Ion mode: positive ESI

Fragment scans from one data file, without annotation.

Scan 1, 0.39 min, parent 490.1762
mz:84.0444 ab:100, mz:130.0500 ab:34, mz:148.0605 ab:97

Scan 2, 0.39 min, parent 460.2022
mz:55.0542 ab:6, mz:72.0808 ab:100, mz:118.0863 ab:69

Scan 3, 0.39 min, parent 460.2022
mz:72.0808 ab:100, mz:118.0863 ab:64

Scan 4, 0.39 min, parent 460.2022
mz:72.0808 ab:100, mz:118.0863 ab:58

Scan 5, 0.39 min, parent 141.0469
mz:92.1102 ab:3, mz:113.9636 ab:2, mz:141.0473 ab:100

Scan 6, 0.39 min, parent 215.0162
mz:197.0058 ab:1, mz:215.0165 ab:100

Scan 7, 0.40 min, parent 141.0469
mz:124.1000 ab:32, mz:138.0525 ab:37, mz:139.0553 ab:5, mz:141.0469 ab:100

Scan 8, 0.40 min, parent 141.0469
mz:141.0340 ab:19, mz:141.0468 ab:100, mz:141.0693 ab:1, mz:141.0755 ab:1

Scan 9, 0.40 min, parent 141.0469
mz:141.0342 ab:23, mz:141.0473 ab:100

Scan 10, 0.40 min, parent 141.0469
mz:141.0068 ab:1, mz:141.0103 ab:1, mz:141.0343 ab:69, mz:141.0473 ab:100

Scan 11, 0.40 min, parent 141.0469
mz:113.9638 ab:1, mz:141.0473 ab:100

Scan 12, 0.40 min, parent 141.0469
mz:113.9637 ab:2, mz:141.0473 ab:100

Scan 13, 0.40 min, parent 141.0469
mz:92.1102 ab:7, mz:113.9637 ab:5, mz:141.0473 ab:100

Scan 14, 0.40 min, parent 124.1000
mz:124.1000 ab:100

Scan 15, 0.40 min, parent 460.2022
mz:72.0808 ab:32, mz:118.0863 ab:100

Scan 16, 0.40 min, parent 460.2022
mz:72.0808 ab:36, mz:118.0863 ab:100

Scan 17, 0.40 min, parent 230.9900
mz:116.0709 ab:26, mz:230.9901 ab:100

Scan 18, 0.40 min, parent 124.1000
mz:77.0913 ab:100, mz:124.1001 ab:30

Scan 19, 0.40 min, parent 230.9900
mz:230.9901 ab:100, mz:231.0980 ab:50

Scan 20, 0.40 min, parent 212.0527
mz:70.0651 ab:22, mz:212.0530 ab:100

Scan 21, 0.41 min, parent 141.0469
mz:97.0311 ab:2, mz:113.0262 ab:1, mz:123.0234 ab:3, mz:141.0473 ab:100

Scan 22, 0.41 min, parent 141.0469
mz:97.0310 ab:2, mz:113.0262 ab:1, mz:123.0234 ab:3, mz:141.0473 ab:100

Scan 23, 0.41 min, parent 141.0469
mz:97.0310 ab:4, mz:113.0260 ab:4, mz:123.0233 ab:7, mz:141.0473 ab:100

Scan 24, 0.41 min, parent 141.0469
mz:97.0311 ab:4, mz:113.0260 ab:4, mz:123.0234 ab:7, mz:141.0474 ab:100

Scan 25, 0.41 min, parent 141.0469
mz:97.0311 ab:4, mz:113.0260 ab:4, mz:123.0234 ab:7, mz:141.0473 ab:100

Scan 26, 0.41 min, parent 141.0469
mz:92.1101 ab:7, mz:97.0310 ab:8, mz:113.0260 ab:10, mz:123.0233 ab:14, mz:141.0473 ab:100

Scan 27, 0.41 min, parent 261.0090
mz:86.9928 ab:56, mz:117.0397 ab:93, mz:145.0347 ab:100, mz:189.0245 ab:55, mz:261.0094 ab:65

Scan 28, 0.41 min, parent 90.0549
mz:44.0495 ab:100, mz:90.0550 ab:60

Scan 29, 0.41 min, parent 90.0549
mz:44.0495 ab:100, mz:90.0550 ab:59

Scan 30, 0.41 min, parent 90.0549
mz:44.0495 ab:100, mz:90.0550 ab:61

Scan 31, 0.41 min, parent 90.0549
mz:44.0495 ab:100, mz:90.0550 ab:57

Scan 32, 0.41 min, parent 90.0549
mz:44.0495 ab:100, mz:90.0550 ab:58

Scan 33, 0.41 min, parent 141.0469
mz:141.0339 ab:19, mz:141.0468 ab:100, mz:141.0693 ab:1, mz:141.0753 ab:1

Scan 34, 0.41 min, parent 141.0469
mz:141.0339 ab:21, mz:141.0469 ab:100, mz:141.0693 ab:1, mz:141.0752 ab:1

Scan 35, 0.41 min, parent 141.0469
mz:141.0115 ab:1, mz:141.0343 ab:77, mz:141.0473 ab:100

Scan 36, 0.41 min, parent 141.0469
mz:141.0343 ab:89, mz:141.0472 ab:100

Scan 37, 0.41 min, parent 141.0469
mz:141.0342 ab:77, mz:141.0473 ab:100

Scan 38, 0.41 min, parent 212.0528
mz:212.0528 ab:100

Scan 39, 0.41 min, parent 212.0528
mz:70.0652 ab:17, mz:212.0531 ab:100

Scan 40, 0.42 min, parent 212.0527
mz:70.0651 ab:100, mz:212.0531 ab:85
